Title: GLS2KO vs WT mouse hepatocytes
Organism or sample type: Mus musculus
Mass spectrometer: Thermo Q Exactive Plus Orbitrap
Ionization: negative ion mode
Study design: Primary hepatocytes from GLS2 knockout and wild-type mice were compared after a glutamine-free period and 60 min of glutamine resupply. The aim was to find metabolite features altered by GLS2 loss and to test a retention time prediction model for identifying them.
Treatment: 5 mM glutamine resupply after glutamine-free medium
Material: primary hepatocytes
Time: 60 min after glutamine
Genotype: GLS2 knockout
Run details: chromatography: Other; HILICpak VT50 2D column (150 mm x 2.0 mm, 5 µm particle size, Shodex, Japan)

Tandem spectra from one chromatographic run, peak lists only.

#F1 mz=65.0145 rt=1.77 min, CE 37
S [50-100%] at m/z 65.0145.
W [0-15%] at m/z 64.0066.

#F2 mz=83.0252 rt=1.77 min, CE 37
S [50-100%] at m/z 83.0251.
W [0-15%] at m/z 50.0327, 56.0933, 62.8387, 66.8266, 67.3164, 72.3544.

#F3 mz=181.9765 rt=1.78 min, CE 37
S [50-100%] at m/z 113.9891.
M [15-50%] at m/z 112.9859.

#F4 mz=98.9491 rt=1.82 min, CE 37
S [50-100%] at m/z 98.9491.
W [0-15%] at m/z 51.0284, 62.7444, 72.1784.

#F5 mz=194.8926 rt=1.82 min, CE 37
S [50-100%] at m/z 126.9051.
W [0-15%] at m/z 194.8933.

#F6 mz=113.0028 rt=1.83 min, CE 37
S [50-100%] at m/z 84.9907.
M [15-50%] at m/z 54.2591, 66.5280, 72.4781.

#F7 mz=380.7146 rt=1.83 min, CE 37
S [50-100%] at m/z 126.9051.
M [15-50%] at m/z 380.7170.

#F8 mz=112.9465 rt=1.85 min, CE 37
S [50-100%] at m/z 84.9908.
M [15-50%] at m/z 51.0022, 65.1518, 80.0003, 82.1962.

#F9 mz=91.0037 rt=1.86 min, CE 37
S [50-100%] at m/z 50.0033, 61.8095, 72.8085.
M [15-50%] at m/z 59.0438.

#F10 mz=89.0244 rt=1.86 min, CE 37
S [50-100%] at m/z 89.0245.
M [15-50%] at m/z 65.0402, 66.6293.

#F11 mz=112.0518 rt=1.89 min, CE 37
S [50-100%] at m/z 112.0517.
W [0-15%] at m/z 51.4512, 57.5281, 61.8885.

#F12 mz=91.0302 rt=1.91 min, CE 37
S [50-100%] at m/z 91.0301.
W [0-15%] at m/z 50.0032, 64.2927, 70.7865, 84.3435, 84.3595.

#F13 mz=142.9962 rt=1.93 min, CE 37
S [50-100%] at m/z 75.0088.
W [0-15%] at m/z 74.9340, 116.0254.

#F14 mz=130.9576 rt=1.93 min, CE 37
S [50-100%] at m/z 112.9083, 116.9149, 118.0477.

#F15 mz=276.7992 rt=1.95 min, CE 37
S [50-100%] at m/z 126.9051, 276.7995.
W [0-15%] at m/z 97.3819.

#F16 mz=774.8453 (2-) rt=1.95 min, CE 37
S [50-100%] at m/z 112.9857.
M [15-50%] at m/z 180.9731, 248.9612, 316.9496.
W [0-15%] at m/z 56.7728, 65.8558, 126.0196, 126.4492, 384.9366, 554.9322, 845.9165.

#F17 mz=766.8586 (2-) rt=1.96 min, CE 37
S [50-100%] at m/z 112.9859.
M [15-50%] at m/z 248.9606, 316.9496.
W [0-15%] at m/z 78.2163, 85.3139, 148.8319, 180.9733, 189.7440, 209.9044, 245.1663, 305.0006, 374.0244, 384.9354, 425.4945, 452.9195, 1371.5989, 1491.9196.

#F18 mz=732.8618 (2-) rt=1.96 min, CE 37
S [50-100%] at m/z 112.9859.
M [15-50%] at m/z 248.9614, 316.9474.
W [0-15%] at m/z 61.2750, 71.2800, 72.6411, 94.0497, 177.3335, 180.9736, 182.1343, 288.4107, 300.0890, 384.9347, 893.0748, 1312.2141.

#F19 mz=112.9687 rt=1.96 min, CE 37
S [50-100%] at m/z 84.9907.
M [15-50%] at m/z 74.1133, 81.7355.

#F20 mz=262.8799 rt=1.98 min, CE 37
S [50-100%] at m/z 126.9051.
M [15-50%] at m/z 194.8929.
W [0-15%] at m/z 72.9517, 217.9302.

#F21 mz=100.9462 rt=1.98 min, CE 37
S [50-100%] at m/z 100.9461.
W [0-15%] at m/z 84.9513, 92.6636, 97.2793.

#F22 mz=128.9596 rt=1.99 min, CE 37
S [50-100%] at m/z 57.0121, 69.2693, 70.8459, 72.1734, 72.3487, 104.4885.

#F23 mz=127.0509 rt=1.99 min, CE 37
S [50-100%] at m/z 126.9052.

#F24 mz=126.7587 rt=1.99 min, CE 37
S [50-100%] at m/z 126.9052.
W [0-15%] at m/z 127.0487.

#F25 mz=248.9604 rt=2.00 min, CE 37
S [50-100%] at m/z 112.9858.

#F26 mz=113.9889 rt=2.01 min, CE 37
S [50-100%] at m/z 51.1453, 81.9419, 83.1718.

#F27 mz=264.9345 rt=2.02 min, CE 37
S [50-100%] at m/z 112.9857.
W [0-15%] at m/z 70.8904.

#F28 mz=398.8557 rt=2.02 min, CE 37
S [50-100%] at m/z 126.9052.
M [15-50%] at m/z 194.8927.

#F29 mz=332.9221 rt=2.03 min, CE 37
S [50-100%] at m/z 112.9857.
W [0-15%] at m/z 70.7078, 180.9729.

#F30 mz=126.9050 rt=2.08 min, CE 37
S [50-100%] at m/z 126.9051.
W [0-15%] at m/z 127.0471.

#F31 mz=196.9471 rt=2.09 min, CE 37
S [50-100%] at m/z 112.9860.
M [15-50%] at m/z 126.9056.
W [0-15%] at m/z 74.3300, 77.1316, 84.0280, 132.6479, 165.7854.

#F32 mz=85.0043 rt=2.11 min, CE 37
S [50-100%] at m/z 85.0044.
W [0-15%] at m/z 57.9932, 71.6358.

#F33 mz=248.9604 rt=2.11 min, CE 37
S [50-100%] at m/z 112.9858, 113.9892.
W [0-15%] at m/z 54.5248, 72.5951, 161.9160.

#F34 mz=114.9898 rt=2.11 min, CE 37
S [50-100%] at m/z 73.0406.
M [15-50%] at m/z 72.8674.

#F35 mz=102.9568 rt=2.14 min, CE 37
S [50-100%] at m/z 59.0137.
M [15-50%] at m/z 70.9354.
W [0-15%] at m/z 53.9415, 63.9594.

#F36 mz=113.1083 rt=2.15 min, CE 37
S [50-100%] at m/z 84.9910.
M [15-50%] at m/z 71.0071, 72.6440, 74.3078.

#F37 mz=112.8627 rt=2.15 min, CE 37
S [50-100%] at m/z 84.9908.
M [15-50%] at m/z 59.9056, 102.2926.

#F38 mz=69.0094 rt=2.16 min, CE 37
S [50-100%] at m/z 69.0095.
W [0-15%] at m/z 57.3189.

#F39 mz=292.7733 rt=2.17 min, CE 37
S [50-100%] at m/z 126.9051.
M [15-50%] at m/z 292.7733.

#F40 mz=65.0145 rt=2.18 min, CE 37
S [50-100%] at m/z 65.0145.
W [0-15%] at m/z 64.0066.
